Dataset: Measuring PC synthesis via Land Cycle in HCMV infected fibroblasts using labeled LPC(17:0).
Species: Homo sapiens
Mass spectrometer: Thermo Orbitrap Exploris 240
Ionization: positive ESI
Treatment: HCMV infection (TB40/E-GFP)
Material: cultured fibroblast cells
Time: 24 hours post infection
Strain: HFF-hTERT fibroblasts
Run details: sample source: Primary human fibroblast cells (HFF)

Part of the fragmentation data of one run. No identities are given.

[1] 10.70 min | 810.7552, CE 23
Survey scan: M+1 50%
102.1276 = 100
184.0734 = 32
207.9986 = 35
406.0382 = 23
663.9144 = 19

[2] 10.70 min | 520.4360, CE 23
63.9752 = 54
140.9263 = 55
153.8655 = 56
202.0889 = 100
402.4702 = 46

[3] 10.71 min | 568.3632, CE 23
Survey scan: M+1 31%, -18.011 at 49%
68.0176 = 78
182.8336 = 100
551.2450 = 81

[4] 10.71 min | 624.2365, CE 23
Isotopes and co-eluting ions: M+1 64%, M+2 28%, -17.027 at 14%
124.8712 = 45
135.8728 = 48
156.1666 = 47
202.0656 = 100
242.8738 = 56

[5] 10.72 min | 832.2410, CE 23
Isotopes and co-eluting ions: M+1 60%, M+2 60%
112.9813 = 13
149.9016 = 15
239.0945 = 26
281.0509 = 22
299.0627 = 22
300.0627 = 20
355.0699 = 100
356.0702 = 57
392.4751 = 16
422.2395 = 13
430.0876 = 16
563.8579 = 14
638.5701 = 18
746.4734 = 17

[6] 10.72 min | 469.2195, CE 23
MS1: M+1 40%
53.0151 = 5
68.9931 = 5
138.9966 = 5
144.1520 = 6
175.0797 = 5
202.0657 = 10
260.8072 = 6
376.6989 = 5
469.2189 = 100

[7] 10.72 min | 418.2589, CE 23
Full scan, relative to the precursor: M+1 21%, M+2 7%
105.9174 = 93
223.7959 = 100
361.9637 = 85
362.8584 = 89

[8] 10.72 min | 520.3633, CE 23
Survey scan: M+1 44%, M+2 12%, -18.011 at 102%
56.7412 = 90
58.4560 = 82
71.9021 = 85
85.5687 = 100
87.5779 = 99
233.3914 = 94
390.3034 = 87
399.6360 = 93

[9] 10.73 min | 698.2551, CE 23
102.1276 = 100
153.1182 = 15
175.8000 = 17
221.0842 = 29
222.7506 = 18
239.0955 = 28
281.0515 = 20
295.1036 = 34
299.0634 = 18
369.1220 = 48
385.7346 = 16
391.2688 = 19
397.3311 = 19
425.3633 = 39
481.4246 = 19
509.4573 = 82
537.4863 = 43
553.9905 = 14
588.5798 = 16
645.9460 = 18

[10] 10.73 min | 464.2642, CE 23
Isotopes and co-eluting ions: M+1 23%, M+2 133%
126.1353 = 88
186.1357 = 86
361.7826 = 91
371.7938 = 100
413.8134 = 95

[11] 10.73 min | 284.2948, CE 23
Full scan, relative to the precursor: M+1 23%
284.2946 = 100

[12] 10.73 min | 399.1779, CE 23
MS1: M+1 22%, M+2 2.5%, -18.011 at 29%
116.1070 = 1
134.1174 = 1
380.3536 = 1
381.3555 = 1
399.1776 = 100

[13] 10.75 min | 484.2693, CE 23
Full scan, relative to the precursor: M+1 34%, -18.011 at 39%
89.0598 = 13
107.9665 = 9
178.1602 = 9
233.0147 = 10
317.9878 = 8
373.1612 = 8
399.1775 = 14
453.0701 = 8
467.3563 = 20
484.2744 = 100

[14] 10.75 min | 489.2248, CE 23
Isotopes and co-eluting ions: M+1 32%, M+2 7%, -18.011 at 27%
124.8858 = 1
192.8017 = 1
197.9254 = 1
216.2369 = 1
216.2524 = 1
292.8385 = 2
377.1884 = 1
418.9949 = 2
433.2524 = 2
489.2249 = 100

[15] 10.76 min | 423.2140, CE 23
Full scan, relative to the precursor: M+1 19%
89.0596 = 2
202.0889 = 3
259.7243 = 2
276.8997 = 2
423.2140 = 100

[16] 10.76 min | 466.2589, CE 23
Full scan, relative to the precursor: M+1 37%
97.8716 = 86
135.1091 = 93
187.0957 = 96
261.8889 = 100

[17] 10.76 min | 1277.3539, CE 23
149.0449 = 14
167.0554 = 13
221.0842 = 63
222.0859 = 9
225.0434 = 22
239.0946 = 44
240.0946 = 13
281.0512 = 21
282.0518 = 10
295.1033 = 15
299.0615 = 89
300.0626 = 20
301.0592 = 17
341.0186 = 20
355.0696 = 100
356.0702 = 44
357.0687 = 17
359.0292 = 43
361.0271 = 9
415.0366 = 23
429.0876 = 47
430.0894 = 31
431.0864 = 21
489.0576 = 9
503.1096 = 16
504.1079 = 11
505.1058 = 11
1089.3859 = 10

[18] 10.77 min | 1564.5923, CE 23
157.5014 = 46
165.1770 = 48
178.3788 = 58
202.0887 = 100
402.3781 = 60
505.4863 = 53
720.9834 = 53
1011.2686 = 66

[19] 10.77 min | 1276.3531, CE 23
149.0450 = 9
167.0555 = 6
185.1985 = 5
202.0887 = 9
221.0848 = 40
225.0433 = 19
239.0950 = 39
281.0501 = 23
295.1035 = 17
299.0617 = 66
313.1153 = 7
341.0181 = 13
355.0700 = 100
356.0706 = 6
359.0280 = 32
396.6960 = 6
415.0375 = 27
429.0886 = 54
503.1076 = 19
1113.3978 = 4
1198.3314 = 5

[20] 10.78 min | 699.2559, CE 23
102.1276 = 100
156.2031 = 13
172.8685 = 13
209.0312 = 15
333.8497 = 15
370.2347 = 15
397.3310 = 25
398.3349 = 20
425.3624 = 19
453.3956 = 19
481.4264 = 19
509.4540 = 51
523.2076 = 16
537.4846 = 30
578.8548 = 17
579.5349 = 53
601.5151 = 72
643.5838 = 18
656.3768 = 17

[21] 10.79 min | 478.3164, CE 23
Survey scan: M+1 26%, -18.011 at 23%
53.2556 = 77
60.5074 = 87
74.1417 = 89
86.1851 = 100
108.4662 = 77
125.7780 = 82
129.0926 = 81
130.5014 = 83
135.6016 = 90
163.6584 = 88

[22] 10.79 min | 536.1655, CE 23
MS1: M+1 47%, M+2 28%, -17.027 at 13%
181.0309 = 37
200.1336 = 36
281.0507 = 73
299.0628 = 100
415.0381 = 61

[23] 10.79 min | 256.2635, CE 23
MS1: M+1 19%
256.1862 = 1
256.2632 = 100

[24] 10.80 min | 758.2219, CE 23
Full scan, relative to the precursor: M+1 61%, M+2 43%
149.0451 = 10
167.0557 = 10
184.0734 = 22
221.0843 = 16
225.0440 = 10
239.0943 = 21
281.0516 = 30
295.1024 = 7
299.0617 = 100
341.0179 = 9
344.9793 = 5
355.0697 = 44
359.0283 = 23
415.0367 = 48
429.0885 = 59
503.1071 = 59
530.4972 = 3
543.4570 = 4
563.0757 = 5
569.4142 = 4
572.3870 = 4
682.5934 = 4

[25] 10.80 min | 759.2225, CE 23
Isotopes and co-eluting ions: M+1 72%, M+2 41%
91.0582 = 8
149.0446 = 13
167.0558 = 11
184.0731 = 57
221.0842 = 14
225.0433 = 10
239.0947 = 22
281.0511 = 33
282.0517 = 25
295.1035 = 10
299.0614 = 100
300.0623 = 61
312.2799 = 7
341.0186 = 12
341.9040 = 9
355.0704 = 29
356.0702 = 35
359.0280 = 32
360.0281 = 27
415.0364 = 29
416.0373 = 31
422.7010 = 8
429.0878 = 40
430.0887 = 77
431.0846 = 10
503.1073 = 31
504.1082 = 65
759.2245 = 10

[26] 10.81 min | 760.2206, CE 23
149.0448 = 5
167.0555 = 4
184.0733 = 100
221.0843 = 6
225.0431 = 4
239.0952 = 6
281.0513 = 11
282.0514 = 4
299.0613 = 27
300.0619 = 7
301.0602 = 11
341.0175 = 4
355.0707 = 5
356.0701 = 6
357.0693 = 6
359.0279 = 7
360.0287 = 5
361.0255 = 4
415.0370 = 5
416.0394 = 3
417.0343 = 8
429.0890 = 13
430.0884 = 7
431.0855 = 11
503.1073 = 10
504.1071 = 6
505.1053 = 11
735.5031 = 3

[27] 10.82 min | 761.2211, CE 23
109.8706 = 3
184.0733 = 100
185.0772 = 6
299.0628 = 9
300.0626 = 4
302.0601 = 4
356.0737 = 4
357.0685 = 5
407.4313 = 3
445.7312 = 3
505.1033 = 4
506.1096 = 5
677.1766 = 3
690.2648 = 3
691.3376 = 3
711.0091 = 3

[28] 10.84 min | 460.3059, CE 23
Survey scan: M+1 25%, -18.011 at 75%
179.7898 = 79
276.9370 = 84
417.2301 = 83
422.8999 = 100

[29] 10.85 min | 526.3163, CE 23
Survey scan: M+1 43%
63.9801 = 42
132.0446 = 42
133.0858 = 64
247.7683 = 44
259.9579 = 42
302.1679 = 42
327.2004 = 100
441.2241 = 82
473.1552 = 45

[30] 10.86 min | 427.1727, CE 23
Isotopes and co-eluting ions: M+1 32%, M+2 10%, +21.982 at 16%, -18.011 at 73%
60.9354 = 3
78.9127 = 3
150.8320 = 3
177.7967 = 3
427.1725 = 100

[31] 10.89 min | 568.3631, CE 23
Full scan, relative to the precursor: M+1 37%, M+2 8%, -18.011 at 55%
110.8666 = 100
190.1938 = 91
238.1154 = 86
406.7566 = 95

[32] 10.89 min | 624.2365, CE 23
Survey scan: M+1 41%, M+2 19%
142.9275 = 71
239.0948 = 100
293.0033 = 70
293.7661 = 77
295.1037 = 87
341.8986 = 68
369.1209 = 94
391.0143 = 79
437.4239 = 73
573.5876 = 85

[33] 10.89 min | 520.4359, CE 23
62.0092 = 52
174.8160 = 46
202.0654 = 100
296.1322 = 48
305.8051 = 51
326.0234 = 51
376.7799 = 45
504.5066 = 47

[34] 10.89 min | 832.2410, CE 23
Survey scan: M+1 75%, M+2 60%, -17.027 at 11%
119.1588 = 8
128.9092 = 9
181.9062 = 10
184.0738 = 8
239.0957 = 19
281.0522 = 16
299.0621 = 33
346.1313 = 9
355.0700 = 100
415.0372 = 10
429.0889 = 13
495.4559 = 10
572.7313 = 9
745.4846 = 11
751.5919 = 9

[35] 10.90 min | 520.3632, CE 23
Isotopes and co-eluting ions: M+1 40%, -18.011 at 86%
66.0762 = 86
96.8966 = 86
111.9321 = 93
336.6890 = 100
434.1000 = 82

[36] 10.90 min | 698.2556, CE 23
89.0101 = 16
102.1276 = 100
106.0103 = 17
206.0498 = 15
239.0950 = 50
295.1038 = 31
369.1224 = 35
397.3310 = 36
420.8575 = 16
424.8339 = 16
481.4252 = 28
509.4563 = 62
537.4858 = 26
575.0353 = 16
610.9141 = 18

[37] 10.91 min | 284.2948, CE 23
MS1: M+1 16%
284.2946 = 100

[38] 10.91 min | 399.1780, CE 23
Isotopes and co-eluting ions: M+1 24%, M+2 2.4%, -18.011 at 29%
116.1070 = 1
134.1175 = 2
380.3531 = 1
381.3552 = 1
399.1776 = 100

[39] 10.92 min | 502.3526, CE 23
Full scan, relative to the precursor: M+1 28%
61.8969 = 44
111.0750 = 35
149.9596 = 39
167.0547 = 35
204.8282 = 40
231.0157 = 34
235.9394 = 33
281.0510 = 42
299.0609 = 100
405.7903 = 36
415.0356 = 83

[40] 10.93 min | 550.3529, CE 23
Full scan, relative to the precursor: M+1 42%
70.0472 = 74
84.0156 = 89
87.1235 = 86
186.7883 = 81
205.9929 = 92
260.9243 = 97
420.7617 = 96
437.1177 = 83
514.8498 = 100

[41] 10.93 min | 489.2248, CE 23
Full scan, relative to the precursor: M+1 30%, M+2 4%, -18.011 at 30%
55.9067 = 1
60.9939 = 1
125.9041 = 1
151.9570 = 1
155.1214 = 1
216.2102 = 1
377.1880 = 2
378.3033 = 1
433.2506 = 2
489.2249 = 100

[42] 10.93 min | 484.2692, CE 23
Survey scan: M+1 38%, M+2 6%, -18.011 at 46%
67.9603 = 6
133.0860 = 14
202.0888 = 14
209.1181 = 6
327.2013 = 10
346.0270 = 7
399.1777 = 19
467.3580 = 16
484.2744 = 100

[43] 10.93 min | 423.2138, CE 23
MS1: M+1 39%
89.0596 = 3
142.1881 = 1
357.0034 = 2
423.2140 = 100

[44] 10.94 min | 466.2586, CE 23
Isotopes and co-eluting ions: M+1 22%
102.8855 = 83
309.0634 = 100
328.0197 = 86
333.3445 = 82
438.9565 = 87

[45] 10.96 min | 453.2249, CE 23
57.0700 = 8
58.0271 = 6
71.0854 = 10
81.0698 = 16
93.9180 = 8
95.0856 = 12
95.9033 = 7
155.1434 = 9
161.9870 = 6
266.1368 = 7
366.4024 = 6
402.6587 = 5
407.3654 = 6
418.3591 = 6
453.2238 = 100

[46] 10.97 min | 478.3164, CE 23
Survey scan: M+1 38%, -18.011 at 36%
54.0084 = 90
89.0730 = 75
103.8947 = 100
128.9252 = 85
246.8795 = 76
248.9099 = 99
286.9648 = 94
399.8264 = 97
452.7905 = 94

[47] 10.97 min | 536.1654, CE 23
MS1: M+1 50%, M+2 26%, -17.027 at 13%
89.0852 = 27
109.8511 = 26
148.0511 = 27
281.0517 = 48
287.8304 = 26
289.8905 = 33
298.0219 = 35
299.0618 = 100
303.0367 = 28
415.0357 = 73
503.1061 = 76

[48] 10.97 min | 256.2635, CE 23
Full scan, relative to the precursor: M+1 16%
256.1861 = 1
256.2633 = 100

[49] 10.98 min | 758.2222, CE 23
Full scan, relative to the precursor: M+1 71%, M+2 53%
121.8540 = 3
123.9372 = 3
149.0449 = 11
167.0553 = 7
174.1102 = 3
184.0729 = 20
202.0658 = 6
221.0848 = 10
225.0428 = 7
239.0949 = 19
281.0508 = 35
295.1026 = 6
299.0617 = 100
341.0185 = 11
355.0704 = 36
359.0284 = 36
368.2835 = 3
415.0370 = 35
429.0885 = 57
491.1254 = 3
503.1081 = 46
680.9701 = 4
758.2204 = 7

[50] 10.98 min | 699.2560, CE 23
91.9523 = 12
102.1277 = 100
175.9969 = 11
202.0656 = 22
221.0842 = 16
239.0962 = 15
295.1034 = 12
307.9632 = 10
315.7045 = 13
397.3316 = 18
425.3611 = 16
481.4254 = 19
509.4567 = 28
537.4885 = 31
564.3752 = 11
579.5339 = 44
601.5181 = 68
684.4380 = 15

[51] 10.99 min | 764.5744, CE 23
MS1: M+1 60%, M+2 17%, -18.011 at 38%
102.1277 = 100
184.0735 = 9
240.8114 = 4
507.4703 = 5
607.3922 = 10
663.4553 = 19
